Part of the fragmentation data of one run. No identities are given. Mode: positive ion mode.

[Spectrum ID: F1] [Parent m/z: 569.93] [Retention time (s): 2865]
|Ion m/z|rel. int.|
|:-:|:-:|
|118.0950|108|
|133.0861|148|
|149.0234|590|
|157.1223|538|
|167.0340|91|
|175.1329|1000|
|182.1901|92|
|227.2004|991|
|228.2031|164|
|233.1742|285|
|422.8033|139|
|457.1684|100|
|461.4344|112|
|535.4712|285|

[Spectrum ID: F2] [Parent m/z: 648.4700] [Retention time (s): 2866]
|Ion m/z|rel. int.|
|:-:|:-:|
|199.1691|114|
|227.2004|1000|
|228.2038|153|
|233.1745|368|
|255.2312|112|
|264.2681|327|
|276.2683|107|
|278.2838|319|
|283.2630|344|
|291.2174|99|
|309.2784|538|
|310.2809|141|
|312.3259|437|
|340.3564|141|

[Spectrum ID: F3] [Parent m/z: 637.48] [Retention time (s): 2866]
|Ion m/z|rel. int.|
|:-:|:-:|
|149.0234|359|
|157.1224|367|
|175.1329|918|
|227.2005|141|
|233.1747|395|
|250.2526|190|
|264.2684|1000|
|265.2718|483|
|278.2841|270|
|279.2874|206|
|312.3256|115|
|416.1472|128|
|429.2330|212|
|447.2923|134|

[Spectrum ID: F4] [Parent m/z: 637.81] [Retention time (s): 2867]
|Ion m/z|rel. int.|
|:-:|:-:|
|149.0233|454|
|157.1223|408|
|175.1329|1000|
|176.1361|112|
|227.2001|134|
|233.1746|409|
|250.2527|219|
|264.2683|988|
|265.2720|427|
|278.2836|229|
|279.2877|165|
|416.1471|128|
|429.2334|266|
|447.2927|111|

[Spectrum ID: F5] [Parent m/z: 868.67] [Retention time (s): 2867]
|Ion m/z|rel. int.|
|:-:|:-:|
|199.1691|96|
|227.2004|975|
|228.2037|133|
|255.2316|1000|
|256.2348|177|
|283.2628|104|
|358.1955|115|

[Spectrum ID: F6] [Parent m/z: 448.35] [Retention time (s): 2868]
|Ion m/z|rel. int.|
|:-:|:-:|
|149.0233|1000|
|149.0443|65|
|150.0266|93|
|167.0340|57|
|167.0552|100|
|225.0422|46|
|359.0283|78|
|360.0284|152|
|361.0257|164|
|362.0259|50|

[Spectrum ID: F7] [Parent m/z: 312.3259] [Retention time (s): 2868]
|Ion m/z|rel. int.|
|:-:|:-:|
|57.0707|110|
|69.0706|129|
|71.0863|88|
|81.0705|87|
|83.0861|115|
|88.0762|100|
|95.0861|94|
|97.1016|112|
|102.0917|69|
|107.0859|54|
|109.1015|53|
|121.1014|75|
|135.1169|86|
|312.3257|1000|

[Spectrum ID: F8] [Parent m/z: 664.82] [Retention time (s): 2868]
|Ion m/z|rel. int.|
|:-:|:-:|
|149.0233|123|
|157.1223|197|
|171.1379|308|
|175.1329|489|
|199.1691|95|
|227.2004|1000|
|228.2041|156|
|233.1746|214|
|255.2317|127|
|264.2690|76|
|283.2628|436|
|284.2663|119|
|359.0284|265|
|495.2653|106|

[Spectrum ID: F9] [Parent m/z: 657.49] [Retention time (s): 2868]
|Ion m/z|rel. int.|
|:-:|:-:|
|149.0234|147|
|157.1222|441|
|159.1378|104|
|175.1329|1000|
|176.1362|99|
|227.2004|495|
|228.2035|81|
|233.1746|405|
|291.2159|79|
|429.2330|178|
|464.2381|99|
|563.3748|74|
|576.4962|339|
|577.4992|167|

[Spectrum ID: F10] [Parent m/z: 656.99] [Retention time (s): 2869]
|Ion m/z|rel. int.|
|:-:|:-:|
|149.0232|196|
|157.1222|443|
|159.1378|101|
|175.1328|1000|
|176.1361|98|
|227.2003|488|
|233.1745|462|
|291.2162|102|
|367.2697|76|
|416.1477|101|
|429.2329|206|
|430.2357|72|
|576.4957|394|
|577.4988|172|

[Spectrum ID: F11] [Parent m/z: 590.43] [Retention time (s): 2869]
|Ion m/z|rel. int.|
|:-:|:-:|
|175.1329|1000|
|176.1361|106|
|183.0418|136|
|227.2004|232|
|233.1744|389|
|362.1398|116|
|413.2663|221|
|414.2693|87|
|461.4340|125|
|535.4732|306|
|536.4747|196|
|553.4821|292|
|554.4825|122|
|573.5356|91|

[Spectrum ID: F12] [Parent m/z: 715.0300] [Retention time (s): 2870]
|Ion m/z|rel. int.|
|:-:|:-:|
|149.0233|206|
|175.1328|236|
|195.0837|246|
|227.2002|162|
|233.1743|99|
|299.1093|124|
|331.0815|94|
|464.2370|157|
|504.2685|119|
|518.2850|107|
|520.2999|1000|
|521.3032|403|
|658.3138|211|
|659.3173|102|

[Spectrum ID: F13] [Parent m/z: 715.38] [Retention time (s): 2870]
|Ion m/z|rel. int.|
|:-:|:-:|
|149.0233|207|
|175.1328|202|
|195.0837|260|
|227.2003|203|
|233.1744|103|
|299.1094|120|
|301.1257|89|
|464.2374|133|
|504.2686|132|
|520.3002|1000|
|521.3033|368|
|658.3135|193|
|659.3182|100|
|715.3795|463|

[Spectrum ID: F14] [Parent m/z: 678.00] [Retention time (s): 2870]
|Ion m/z|rel. int.|
|:-:|:-:|
|149.0233|506|
|157.1222|426|
|175.1329|1000|
|177.1640|161|
|184.0733|324|
|227.2004|360|
|233.1744|385|
|241.2157|141|
|255.2316|265|
|259.2422|214|
|268.2632|193|
|282.2785|147|
|340.3572|501|
|495.2647|144|

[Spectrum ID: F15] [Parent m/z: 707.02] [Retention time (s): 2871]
|Ion m/z|rel. int.|
|:-:|:-:|
|149.0233|702|
|157.1224|254|
|167.0339|102|
|171.1379|101|
|175.1329|613|
|227.2004|1000|
|233.1744|284|
|283.2627|145|
|299.2576|170|
|313.2731|212|
|357.2085|107|
|413.2656|102|
|649.4850|103|
|690.5291|194|

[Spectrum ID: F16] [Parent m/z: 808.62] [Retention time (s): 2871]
|Ion m/z|rel. int.|
|:-:|:-:|
|227.2003|936|
|228.2037|167|
|255.2315|1000|
|256.2348|203|

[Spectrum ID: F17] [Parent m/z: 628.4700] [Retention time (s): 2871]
|Ion m/z|rel. int.|
|:-:|:-:|
|149.0233|626|
|157.1222|268|
|171.1378|275|
|175.1329|561|
|223.0632|350|
|225.0425|266|
|227.2003|1000|
|285.0092|682|
|299.0611|616|
|309.2782|307|
|355.0693|578|
|356.0700|302|
|359.0278|331|
|626.4674|404|

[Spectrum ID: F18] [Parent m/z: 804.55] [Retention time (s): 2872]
|Ion m/z|rel. int.|
|:-:|:-:|
|175.1328|51|
|189.0158|53|
|301.1407|279|
|302.1441|63|
|413.2658|1000|
|414.2691|332|
|415.2722|50|

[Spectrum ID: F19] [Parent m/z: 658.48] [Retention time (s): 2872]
|Ion m/z|rel. int.|
|:-:|:-:|
|149.0233|167|
|157.1223|415|
|175.1329|1000|
|176.1363|104|
|227.2005|288|
|233.1745|383|
|291.2163|100|
|389.2513|120|
|447.2921|153|
|505.3335|132|
|563.3778|123|
|576.4957|359|
|577.4991|210|
|621.4181|158|

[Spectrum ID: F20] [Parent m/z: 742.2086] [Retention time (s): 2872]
|Ion m/z|rel. int.|
|:-:|:-:|
|157.1223|215|
|175.1330|511|
|233.1747|241|
|299.0615|459|
|313.2734|842|
|314.2767|216|
|338.1960|344|
|339.1976|270|
|356.2115|642|
|357.2090|1000|
|358.2120|221|
|359.0280|408|
|375.2197|273|
|413.2661|214|

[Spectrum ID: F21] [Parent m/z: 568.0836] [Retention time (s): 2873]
|Ion m/z|rel. int.|
|:-:|:-:|
|133.0860|102|
|149.0233|491|
|157.1223|370|
|167.0339|100|
|175.1329|643|
|227.2004|1000|
|228.2037|109|
|233.1744|216|
|238.2525|83|
|407.8159|196|
|422.8015|126|
|425.8275|257|
|426.8275|167|
|481.8164|137|

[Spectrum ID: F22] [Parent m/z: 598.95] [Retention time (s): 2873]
|Ion m/z|rel. int.|
|:-:|:-:|
|133.0861|94|
|149.0233|441|
|157.1223|463|
|159.1378|87|
|175.1328|1000|
|176.1361|95|
|227.2004|146|
|233.1745|420|
|255.2322|162|
|291.2152|90|
|309.2257|73|
|312.3257|336|
|313.3294|102|
|413.2650|78|

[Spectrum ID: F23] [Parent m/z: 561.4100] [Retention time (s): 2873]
|Ion m/z|rel. int.|
|:-:|:-:|
|117.0912|223|
|149.0232|192|
|150.0267|66|
|157.1223|81|
|171.0994|55|
|173.0791|56|
|175.1330|130|
|199.1691|55|
|227.2003|1000|
|228.2039|203|
|233.1748|49|
|255.2323|50|
|301.1412|90|
|413.2659|295|

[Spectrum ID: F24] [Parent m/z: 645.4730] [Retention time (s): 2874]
|Ion m/z|rel. int.|
|:-:|:-:|
|149.0233|219|
|157.1223|293|
|171.1379|1000|
|172.1410|83|
|175.1328|674|
|227.2004|659|
|233.1745|190|
|255.2321|99|
|264.2681|194|
|276.2681|125|
|278.2841|223|
|283.2629|466|
|309.2784|933|
|310.2815|161|

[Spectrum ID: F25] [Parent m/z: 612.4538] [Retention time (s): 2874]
|Ion m/z|rel. int.|
|:-:|:-:|
|149.0233|324|
|157.1223|435|
|175.1329|1000|
|227.2004|763|
|233.1747|437|
|239.0944|186|
|285.0094|408|
|299.0612|446|
|300.0622|191|
|355.0698|401|
|356.0703|226|
|357.0674|171|
|443.1771|167|
|499.2401|431|

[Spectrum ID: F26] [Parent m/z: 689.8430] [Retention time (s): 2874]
|Ion m/z|rel. int.|
|:-:|:-:|
|149.0233|538|
|157.1223|442|
|171.1379|653|
|175.1329|1000|
|184.0733|275|
|227.2005|819|
|233.1745|453|
|282.2787|125|
|299.0612|175|
|301.0589|126|
|309.2784|811|
|310.2818|165|
|357.0674|146|
|413.2658|124|

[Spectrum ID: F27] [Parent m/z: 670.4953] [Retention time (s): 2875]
|Ion m/z|rel. int.|
|:-:|:-:|
|149.0233|640|
|157.1223|375|
|175.1329|886|
|225.0425|199|
|227.2003|1000|
|233.1746|373|
|239.2366|396|
|285.0093|755|
|286.0101|230|
|299.0613|557|
|312.3254|529|
|355.0693|755|
|356.0700|308|
|359.0278|328|

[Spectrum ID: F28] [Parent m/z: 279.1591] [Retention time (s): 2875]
|Ion m/z|rel. int.|
|:-:|:-:|
|57.0707|145|
|118.9428|258|
|136.9531|175|
|149.0233|1000|
|150.0266|86|
|160.9894|213|
|179.0000|484|

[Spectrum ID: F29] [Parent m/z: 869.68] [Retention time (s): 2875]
|Ion m/z|rel. int.|
|:-:|:-:|
|199.1691|50|
|227.2003|971|
|228.2037|174|
|255.2316|1000|
|256.2349|206|
|283.2628|66|
|358.1954|254|
|359.1992|77|
|389.1596|57|

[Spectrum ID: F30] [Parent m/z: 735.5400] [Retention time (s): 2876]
|Ion m/z|rel. int.|
|:-:|:-:|
|157.1224|443|
|167.0339|326|
|171.1374|181|
|174.9920|417|
|175.1328|1000|
|184.0732|364|
|227.2003|618|
|233.1746|384|
|250.9998|194|
|309.2783|168|
|328.2841|709|
|520.3007|390|
|521.3039|784|
|522.3029|322|

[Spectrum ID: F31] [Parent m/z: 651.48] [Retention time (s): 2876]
|Ion m/z|rel. int.|
|:-:|:-:|
|149.0232|72|
|157.1222|96|
|175.1328|249|
|227.2001|55|
|233.1744|108|
|250.2526|203|
|264.2681|1000|
|265.2716|202|
|278.2837|549|
|279.2870|176|
|312.3253|76|
|340.3570|138|

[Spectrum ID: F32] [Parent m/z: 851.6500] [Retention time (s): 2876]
|Ion m/z|rel. int.|
|:-:|:-:|
|225.0427|99|
|227.2004|945|
|228.2036|145|
|255.2316|1000|
|256.2348|171|
|285.0093|391|
|286.0095|108|
|299.0613|326|
|355.0697|461|
|356.0703|179|
|357.0679|108|
|358.1956|292|
|359.0279|433|
|360.0284|153|

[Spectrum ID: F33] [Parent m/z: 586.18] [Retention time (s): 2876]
|Ion m/z|rel. int.|
|:-:|:-:|
|133.0859|65|
|149.0233|216|
|157.1222|247|
|175.1329|539|
|176.1363|65|
|227.2003|1000|
|228.2038|182|
|233.1745|194|
|264.0643|71|
|362.1398|67|
|413.2642|51|
|461.4357|79|
|535.4724|177|
|553.4823|134|

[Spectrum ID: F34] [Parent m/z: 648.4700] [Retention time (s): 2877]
|Ion m/z|rel. int.|
|:-:|:-:|
|227.2005|267|
|233.1749|117|
|264.2680|149|
|278.2840|1000|
|279.2873|234|
|282.2421|84|
|283.2634|183|
|309.2780|97|
|312.3257|127|
|338.3404|59|
|340.3582|62|
|356.2134|53|
|518.4927|272|
|519.4954|133|

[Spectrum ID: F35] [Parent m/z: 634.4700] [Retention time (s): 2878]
|Ion m/z|rel. int.|
|:-:|:-:|
|175.1329|179|
|227.2003|44|
|233.1745|96|
|250.2525|117|
|264.2682|1000|
|265.2716|203|
|278.2838|452|
|279.2876|98|

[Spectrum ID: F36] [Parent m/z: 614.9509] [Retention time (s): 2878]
|Ion m/z|rel. int.|
|:-:|:-:|
|175.1329|884|
|227.2003|442|
|228.2039|92|
|233.1745|384|
|250.2525|113|
|264.2682|1000|
|265.2720|146|
|278.2839|441|
|291.2147|106|
|299.0615|111|
|355.0709|88|
|357.0675|109|
|413.2664|120|
|517.1934|428|

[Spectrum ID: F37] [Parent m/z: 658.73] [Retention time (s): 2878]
|Ion m/z|rel. int.|
|:-:|:-:|
|149.0235|154|
|157.1221|441|
|175.1328|1000|
|176.1358|91|
|227.2005|315|
|233.1741|388|
|291.2155|113|
|447.2910|146|
|464.2390|87|
|505.3325|119|
|563.3746|102|
|576.4962|610|
|577.4994|397|
|578.4996|88|

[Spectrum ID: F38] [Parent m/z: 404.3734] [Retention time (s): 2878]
|Ion m/z|rel. int.|
|:-:|:-:|
|57.0707|882|
|67.0550|218|
|69.0706|252|
|71.0863|1000|
|81.0705|438|
|83.0862|360|
|85.1018|617|
|95.0861|732|
|97.1017|355|
|109.1015|487|
|111.1172|201|
|123.1171|222|
|149.0233|363|
|369.3361|270|

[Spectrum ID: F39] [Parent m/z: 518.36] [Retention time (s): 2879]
|Ion m/z|rel. int.|
|:-:|:-:|
|130.1591|134|
|195.0839|141|
|227.2003|95|
|268.1102|64|
|299.0612|174|
|324.1716|175|
|325.1776|71|
|339.1971|273|
|340.2015|73|
|356.2121|68|
|357.2082|1000|
|358.2112|258|
|375.2188|316|
|376.2218|71|

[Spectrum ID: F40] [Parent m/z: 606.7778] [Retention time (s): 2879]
|Ion m/z|rel. int.|
|:-:|:-:|
|133.0862|142|
|149.0231|143|
|157.1223|336|
|159.1378|69|
|175.1329|620|
|227.2005|1000|
|228.2039|599|
|229.2063|118|
|233.1750|232|
|312.3252|108|
|341.2365|178|
|411.3634|146|
|439.3925|615|
|495.2661|79|

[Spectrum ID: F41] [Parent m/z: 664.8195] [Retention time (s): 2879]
|Ion m/z|rel. int.|
|:-:|:-:|
|149.0233|174|
|157.1222|252|
|171.1379|716|
|175.1329|566|
|227.2004|881|
|228.2034|137|
|233.1745|229|
|264.2688|171|
|278.2832|206|
|283.2628|1000|
|284.2668|202|
|357.2081|143|
|359.0283|232|
|495.2673|198|

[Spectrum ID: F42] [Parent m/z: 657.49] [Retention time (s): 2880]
|Ion m/z|rel. int.|
|:-:|:-:|
|227.2005|548|
|228.2038|104|
|233.1746|565|
|291.2160|141|
|309.2261|99|
|367.2704|84|
|389.2486|83|
|413.2663|96|
|429.2332|219|
|464.2376|95|
|576.4959|1000|
|577.4991|539|
|578.4984|116|
|621.4171|97|

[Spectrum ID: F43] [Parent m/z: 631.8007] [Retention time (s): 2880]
|Ion m/z|rel. int.|
|:-:|:-:|
|149.0233|306|
|157.1223|132|
|175.1329|320|
|227.2004|48|
|233.1747|133|
|250.2530|96|
|264.2683|1000|
|278.2839|480|

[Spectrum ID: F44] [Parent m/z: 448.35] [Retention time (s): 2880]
|Ion m/z|rel. int.|
|:-:|:-:|
|149.0233|1000|
|149.0444|77|
|150.0267|101|
|167.0341|58|
|167.0553|110|
|225.0429|51|
|359.0282|85|
|360.0283|182|
|361.0264|184|
|362.0265|59|

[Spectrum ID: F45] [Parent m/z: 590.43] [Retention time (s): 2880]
|Ion m/z|rel. int.|
|:-:|:-:|
|175.1329|1000|
|176.1362|112|
|183.0416|244|
|227.2006|158|
|233.1746|414|
|264.0652|89|
|413.2649|209|
|449.4008|167|
|461.4349|85|
|535.4702|275|
|536.4747|184|
|553.4798|165|
|554.4871|131|
|590.4365|89|

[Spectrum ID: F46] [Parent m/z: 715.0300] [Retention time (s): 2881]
|Ion m/z|rel. int.|
|:-:|:-:|
|149.0234|308|
|157.1223|150|
|175.1329|389|
|195.0837|269|
|227.2004|277|
|233.1745|183|
|299.1092|114|
|357.2111|101|
|464.2378|136|
|504.2674|122|
|520.3002|1000|
|521.3035|349|
|658.3143|242|
|659.3156|102|

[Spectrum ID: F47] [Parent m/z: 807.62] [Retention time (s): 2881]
|Ion m/z|rel. int.|
|:-:|:-:|
|199.1692|64|
|227.2004|962|
|228.2037|157|
|255.2315|1000|
|256.2348|173|
|283.2628|83|
|414.2689|46|

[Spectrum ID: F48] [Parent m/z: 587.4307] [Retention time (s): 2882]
|Ion m/z|rel. int.|
|:-:|:-:|
|133.0859|127|
|149.0232|273|
|157.1223|498|
|175.1329|1000|
|227.2002|437|
|228.2043|277|
|233.1742|297|
|264.0649|137|
|362.1389|168|
|413.2665|402|
|461.4330|149|
|535.4717|385|
|553.4827|280|
|587.4371|427|

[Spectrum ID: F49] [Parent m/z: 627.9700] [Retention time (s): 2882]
|Ion m/z|rel. int.|
|:-:|:-:|
|175.1329|617|
|223.0636|255|
|225.0424|179|
|227.2003|1000|
|228.2036|171|
|233.1743|246|
|285.0094|435|
|299.0617|442|
|355.0692|761|
|356.0701|348|
|357.0675|193|
|359.0276|337|
|625.4654|340|
|626.4689|246|

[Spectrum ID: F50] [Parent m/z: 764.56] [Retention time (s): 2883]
|Ion m/z|rel. int.|
|:-:|:-:|
|167.0339|71|
|175.1329|122|
|227.2004|930|
|228.2038|169|
|233.1745|51|
|255.2316|1000|
|256.2350|198|
|376.3182|42|
|393.2973|88|

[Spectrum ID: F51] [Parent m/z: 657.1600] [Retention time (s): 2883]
|Ion m/z|rel. int.|
|:-:|:-:|
|149.0233|170|
|157.1223|404|
|159.1382|81|
|175.1329|1000|
|176.1358|90|
|227.2005|414|
|228.2043|69|
|233.1746|436|
|291.2168|83|
|309.2267|74|
|367.2686|69|
|429.2327|179|
|576.4962|667|
|577.4989|293|

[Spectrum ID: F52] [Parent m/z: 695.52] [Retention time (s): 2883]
|Ion m/z|rel. int.|
|:-:|:-:|
|149.0233|769|
|157.0861|293|
|157.1222|410|
|175.1329|1000|
|191.1431|163|
|227.2004|228|
|233.1747|507|
|255.2318|325|
|299.2577|151|
|356.2108|273|
|357.2081|187|
|413.2660|481|
|549.3130|202|
|605.3747|165|

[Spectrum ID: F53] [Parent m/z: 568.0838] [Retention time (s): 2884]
|Ion m/z|rel. int.|
|:-:|:-:|
|133.0861|134|
|149.0233|670|
|157.1223|407|
|175.1328|811|
|227.2003|1000|
|233.1745|281|
|238.2526|132|
|257.2473|129|
|265.1794|229|
|407.8178|169|
|422.8037|174|
|425.8257|355|
|426.8276|192|
|481.8163|151|

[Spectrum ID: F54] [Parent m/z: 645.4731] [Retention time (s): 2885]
|Ion m/z|rel. int.|
|:-:|:-:|
|149.0234|293|
|157.1223|283|
|171.1379|1000|
|175.1329|673|
|227.2003|595|
|233.1745|238|
|264.0648|81|
|264.2686|337|
|276.2687|143|
|278.2838|321|
|283.2628|804|
|309.2784|541|
|310.2821|81|
|362.1397|81|

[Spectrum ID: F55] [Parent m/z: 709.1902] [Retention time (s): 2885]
|Ion m/z|rel. int.|
|:-:|:-:|
|149.0233|562|
|157.1223|355|
|175.1329|870|
|227.2004|1000|
|228.2038|159|
|233.1745|378|
|299.2575|245|
|313.2734|252|
|340.3572|252|
|357.2090|234|
|361.2797|131|
|413.2660|200|
|649.4860|135|
|690.5293|102|

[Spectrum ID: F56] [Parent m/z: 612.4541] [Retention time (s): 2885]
|Ion m/z|rel. int.|
|:-:|:-:|
|133.0861|126|
|149.0234|437|
|157.1223|457|
|175.1328|1000|
|227.2003|802|
|233.1744|401|
|239.0946|163|
|285.0092|356|
|299.0611|380|
|300.0629|122|
|355.0702|358|
|356.0707|182|
|357.0678|136|
|499.2393|199|

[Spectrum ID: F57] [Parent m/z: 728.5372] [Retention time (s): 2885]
|Ion m/z|rel. int.|
|:-:|:-:|
|157.1223|47|
|167.0339|61|
|175.1329|127|
|233.1746|60|
|299.2578|41|
|313.2730|40|
|340.3570|1000|
|356.2117|103|
|357.2089|160|
|375.2201|47|

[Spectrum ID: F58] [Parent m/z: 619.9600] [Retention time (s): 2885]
|Ion m/z|rel. int.|
|:-:|:-:|
|175.1328|82|
|199.1692|163|
|227.2003|1000|
|228.2037|147|
|255.2315|184|
|283.2630|59|

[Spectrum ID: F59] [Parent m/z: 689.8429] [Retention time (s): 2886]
|Ion m/z|rel. int.|
|:-:|:-:|
|149.0234|377|
|157.1223|288|
|171.1380|811|
|175.1329|742|
|184.0733|158|
|227.2005|368|
|233.1745|311|
|285.0089|86|
|299.0611|124|
|301.0594|106|
|309.2785|1000|
|310.2819|208|
|355.0699|92|
|357.0674|105|

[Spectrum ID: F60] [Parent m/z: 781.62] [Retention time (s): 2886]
|Ion m/z|rel. int.|
|:-:|:-:|
|227.2004|950|
|228.2038|167|
|255.2316|1000|
|256.2350|205|
|393.2972|168|
|413.2654|77|

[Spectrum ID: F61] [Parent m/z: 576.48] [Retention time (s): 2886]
|Ion m/z|rel. int.|
|:-:|:-:|
|149.0234|45|
|175.1329|75|
|199.1693|87|
|227.2005|1000|
|228.2037|154|
|249.9921|52|
|255.2316|104|

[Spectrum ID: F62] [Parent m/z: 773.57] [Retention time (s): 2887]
|Ion m/z|rel. int.|
|:-:|:-:|
|175.1330|1000|
|184.0735|176|
|233.1747|423|
|299.0611|120|
|301.1409|125|
|307.2627|136|
|338.1945|126|
|355.0702|128|
|356.2116|209|
|357.2098|197|
|359.0278|121|
|383.2038|185|
|413.2660|487|
|414.2691|162|

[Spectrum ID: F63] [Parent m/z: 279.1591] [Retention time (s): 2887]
|Ion m/z|rel. int.|
|:-:|:-:|
|57.0707|144|
|90.9482|41|
|118.9428|266|
|136.9532|192|
|149.0233|1000|
|150.0266|95|
|160.9895|239|
|179.0001|507|

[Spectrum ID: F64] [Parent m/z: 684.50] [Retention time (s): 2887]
|Ion m/z|rel. int.|
|:-:|:-:|
|149.0233|1000|
|157.1223|396|
|175.1329|912|
|223.0632|302|
|225.0428|323|
|233.1744|392|
|285.0093|623|
|299.0613|808|
|338.1996|253|
|355.0696|931|
|356.2115|699|
|357.2094|679|
|359.0279|502|
|375.2203|229|

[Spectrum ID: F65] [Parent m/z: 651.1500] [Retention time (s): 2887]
|Ion m/z|rel. int.|
|:-:|:-:|
|149.0234|63|
|157.1224|100|
|175.1329|218|
|227.2002|45|
|233.1746|104|
|250.2527|172|
|264.2683|1000|
|265.2716|187|
|278.2839|789|
|279.2873|218|
|340.3571|163|
|457.2639|47|
|518.4933|72|
|519.4960|49|

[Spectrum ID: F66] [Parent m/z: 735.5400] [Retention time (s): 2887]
|Ion m/z|rel. int.|
|:-:|:-:|
|157.1224|399|
|167.0338|224|
|174.9923|422|
|175.1330|1000|
|184.0733|350|
|227.2004|626|
|233.1743|452|
|251.0000|186|
|307.2630|143|
|309.2781|135|
|328.2840|279|
|520.3003|196|
|521.3027|436|
|522.3030|180|

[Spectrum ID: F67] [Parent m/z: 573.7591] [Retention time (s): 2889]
|Ion m/z|rel. int.|
|:-:|:-:|
|149.0234|54|
|157.1223|72|
|175.1329|146|
|199.1692|77|
|227.2004|1000|
|233.1745|54|
|255.2316|105|

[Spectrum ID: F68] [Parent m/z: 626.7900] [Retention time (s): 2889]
|Ion m/z|rel. int.|
|:-:|:-:|
|149.0233|762|
|157.1222|230|
|175.1329|567|
|223.0635|245|
|225.0428|202|
|227.2004|1000|
|233.1746|197|
|285.0095|532|
|299.0616|478|
|355.0695|591|
|356.0708|198|
|359.0276|346|
|431.2552|147|
|461.3056|212|

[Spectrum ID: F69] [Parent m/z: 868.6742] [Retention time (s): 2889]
|Ion m/z|rel. int.|
|:-:|:-:|
|89.0603|45|
|227.2005|1000|
|228.2040|154|
|255.2318|987|
|256.2350|175|
|358.1962|58|

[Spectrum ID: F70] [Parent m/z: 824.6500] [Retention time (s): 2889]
|Ion m/z|rel. int.|
|:-:|:-:|
|199.1693|152|
|227.2004|945|
|228.2038|139|
|255.2316|1000|
|256.2350|170|
|283.2630|159|

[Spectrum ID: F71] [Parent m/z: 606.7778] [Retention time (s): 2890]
|Ion m/z|rel. int.|
|:-:|:-:|
|133.0861|205|
|149.0233|215|
|157.1223|454|
|159.1376|90|
|175.1329|1000|
|227.2004|360|
|228.2039|181|
|233.1748|330|
|255.2313|97|
|266.9594|116|
|341.2355|91|
|411.3606|130|
|439.3935|663|
|495.2670|127|

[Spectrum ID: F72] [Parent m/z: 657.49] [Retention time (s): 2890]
|Ion m/z|rel. int.|
|:-:|:-:|
|149.0233|128|
|157.1223|437|
|159.1380|87|
|175.1329|1000|
|176.1363|99|
|227.2003|446|
|228.2037|90|
|233.1744|388|
|309.2282|84|
|429.2314|156|
|447.2914|91|
|563.3760|81|
|576.4960|672|
|577.4998|264|

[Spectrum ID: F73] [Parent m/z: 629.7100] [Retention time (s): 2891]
|Ion m/z|rel. int.|
|:-:|:-:|
|149.0232|362|
|157.1223|422|
|171.1374|163|
|175.1329|1000|
|227.2005|947|
|228.2038|164|
|233.1745|349|
|278.2835|137|
|285.0086|172|
|309.2780|255|
|355.0693|165|
|356.0678|167|
|431.2603|158|
|461.3043|239|

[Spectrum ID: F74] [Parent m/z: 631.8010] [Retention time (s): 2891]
|Ion m/z|rel. int.|
|:-:|:-:|
|149.0234|269|
|157.1224|145|
|175.1329|333|
|227.2007|62|
|233.1746|138|
|250.2527|137|
|264.2684|1000|
|278.2840|670|
|413.2665|49|
|457.2632|109|

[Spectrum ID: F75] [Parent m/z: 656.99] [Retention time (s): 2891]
|Ion m/z|rel. int.|
|:-:|:-:|
|149.0233|138|
|157.1223|387|
|159.1379|87|
|173.1176|70|
|175.1329|1000|
|176.1365|84|
|227.2004|466|
|233.1744|458|
|291.2158|96|
|416.1474|72|
|429.2323|182|
|563.3766|74|
|576.4961|671|
|577.4991|289|

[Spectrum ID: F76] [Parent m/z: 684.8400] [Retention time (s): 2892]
|Ion m/z|rel. int.|
|:-:|:-:|
|149.0234|933|
|157.1223|326|
|175.1329|896|
|223.0634|310|
|225.0427|394|
|233.1746|337|
|285.0095|665|
|299.0614|923|
|355.0695|1000|
|356.0699|255|
|356.2117|209|
|357.2093|268|
|359.0280|636|
|360.0292|199|

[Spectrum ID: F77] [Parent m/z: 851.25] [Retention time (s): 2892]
|Ion m/z|rel. int.|
|:-:|:-:|
|199.1692|337|
|225.0426|148|
|227.2004|962|
|255.2316|1000|
|256.2349|164|
|285.0093|567|
|286.0094|143|
|299.0614|475|
|309.2784|296|
|355.0696|649|
|356.0701|234|
|358.1954|173|
|359.0280|606|
|360.0282|202|

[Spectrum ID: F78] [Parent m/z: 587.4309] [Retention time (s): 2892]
|Ion m/z|rel. int.|
|:-:|:-:|
|133.0861|152|
|149.0233|375|
|157.1222|479|
|175.1328|1000|
|227.2003|550|
|228.2043|271|
|233.1746|321|
|264.0649|146|
|362.1399|156|
|413.2667|231|
|461.4353|344|
|535.4716|655|
|536.4755|235|
|553.4828|435|

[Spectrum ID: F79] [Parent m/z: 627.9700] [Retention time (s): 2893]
|Ion m/z|rel. int.|
|:-:|:-:|
|175.1330|532|
|223.0637|185|
|225.0430|159|
|227.2003|1000|
|233.1745|236|
|285.0094|433|
|299.0614|404|
|355.0696|555|
|356.0701|282|
|357.0686|159|
|359.0272|277|
|431.2582|234|
|461.3040|271|
|571.3805|149|

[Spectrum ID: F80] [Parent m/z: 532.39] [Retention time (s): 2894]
|Ion m/z|rel. int.|
|:-:|:-:|
|155.0104|198|
|157.1224|195|
|175.1328|495|
|227.2004|570|
|235.9775|287|
|253.9873|260|
|301.1410|285|
|338.1922|262|
|356.2116|328|
|357.2095|436|
|371.2238|366|
|403.2396|328|
|413.2687|1000|
|414.2715|305|

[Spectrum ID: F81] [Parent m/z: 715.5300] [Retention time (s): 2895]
|Ion m/z|rel. int.|
|:-:|:-:|
|149.0233|438|
|157.1223|207|
|175.1328|535|
|191.1428|196|
|195.0028|115|
|195.0838|271|
|227.2003|420|
|233.1746|239|
|464.2394|145|
|504.2682|154|
|520.3002|1000|
|521.3040|381|
|524.4762|226|
|658.3135|201|

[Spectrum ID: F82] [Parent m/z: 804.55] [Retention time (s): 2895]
|Ion m/z|rel. int.|
|:-:|:-:|
|175.1329|57|
|189.0157|49|
|301.1407|294|
|302.1439|60|
|413.2657|1000|
|414.2690|312|
|415.2712|52|

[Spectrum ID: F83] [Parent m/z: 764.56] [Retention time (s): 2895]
|Ion m/z|rel. int.|
|:-:|:-:|
|227.2004|974|
|228.2038|173|
|255.2317|1000|
|256.2350|225|

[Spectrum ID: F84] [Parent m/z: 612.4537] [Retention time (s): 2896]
|Ion m/z|rel. int.|
|:-:|:-:|
|149.0234|496|
|157.1223|448|
|175.1329|1000|
|227.2005|936|
|233.1747|416|
|239.0947|304|
|285.0094|647|
|286.0096|216|
|299.0614|539|
|341.9923|192|
|355.0695|598|
|356.0698|282|
|357.0673|186|
|499.2399|206|

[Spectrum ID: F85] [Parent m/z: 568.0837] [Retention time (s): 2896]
|Ion m/z|rel. int.|
|:-:|:-:|
|149.0233|756|
|157.1223|438|
|167.0339|127|
|175.1329|874|
|227.2005|1000|
|233.1745|245|
|238.2531|137|
|257.2477|122|
|266.9594|146|
|271.2624|112|
|407.8174|177|
|422.8021|117|
|425.8283|271|
|426.8276|142|

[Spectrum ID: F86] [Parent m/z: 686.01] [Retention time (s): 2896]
|Ion m/z|rel. int.|
|:-:|:-:|
|149.0234|1000|
|157.1221|247|
|175.1330|645|
|223.0633|311|
|225.0428|369|
|233.1747|203|
|285.0094|597|
|299.0616|952|
|300.0625|190|
|355.0694|818|
|356.0693|236|
|357.0675|162|
|359.0283|505|
|360.0288|171|

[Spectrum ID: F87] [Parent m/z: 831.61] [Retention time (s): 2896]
|Ion m/z|rel. int.|
|:-:|:-:|
|175.1329|464|
|199.1693|708|
|233.1748|209|
|285.0092|120|
|299.0616|149|
|307.2629|100|
|309.2786|740|
|355.0696|142|
|359.0287|123|
|385.2395|219|
|413.2665|195|
|441.2974|155|
|829.6011|1000|
|831.6083|237|

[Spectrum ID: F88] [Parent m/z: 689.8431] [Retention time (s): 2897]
|Ion m/z|rel. int.|
|:-:|:-:|
|149.0234|605|
|157.1223|288|
|171.1380|747|
|175.1329|734|
|176.1364|86|
|184.0734|234|
|227.2005|347|
|233.1746|346|
|282.2790|98|
|299.0614|125|
|301.0594|116|
|309.2784|1000|
|310.2819|231|
|357.0675|115|

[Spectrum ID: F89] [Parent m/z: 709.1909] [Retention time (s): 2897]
|Ion m/z|rel. int.|
|:-:|:-:|
|149.0234|673|
|157.1223|328|
|175.1330|938|
|180.0868|172|
|227.2005|1000|
|228.2038|182|
|233.1747|420|
|299.2578|361|
|301.1410|146|
|313.2733|357|
|340.3572|333|
|413.2660|593|
|690.5309|199|
|691.5342|122|

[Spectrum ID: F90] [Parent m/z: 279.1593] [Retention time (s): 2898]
|Ion m/z|rel. int.|
|:-:|:-:|
|57.0707|146|
|90.9482|48|
|118.9428|338|
|136.9531|246|
|149.0232|1000|
|150.0265|93|
|160.9893|327|
|179.0000|626|

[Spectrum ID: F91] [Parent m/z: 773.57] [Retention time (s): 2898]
|Ion m/z|rel. int.|
|:-:|:-:|
|175.1330|1000|
|176.1363|149|
|184.0734|197|
|233.1743|534|
|291.2153|103|
|301.1405|211|
|307.2622|149|
|329.1773|121|
|355.0699|122|
|357.2083|114|
|359.0271|113|
|383.2021|122|
|413.2654|644|
|414.2696|316|

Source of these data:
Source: Theonella swinhoei
Mass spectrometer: Q Exactive
Sample: material: whole sponge; strain: yellow chemotype
Title: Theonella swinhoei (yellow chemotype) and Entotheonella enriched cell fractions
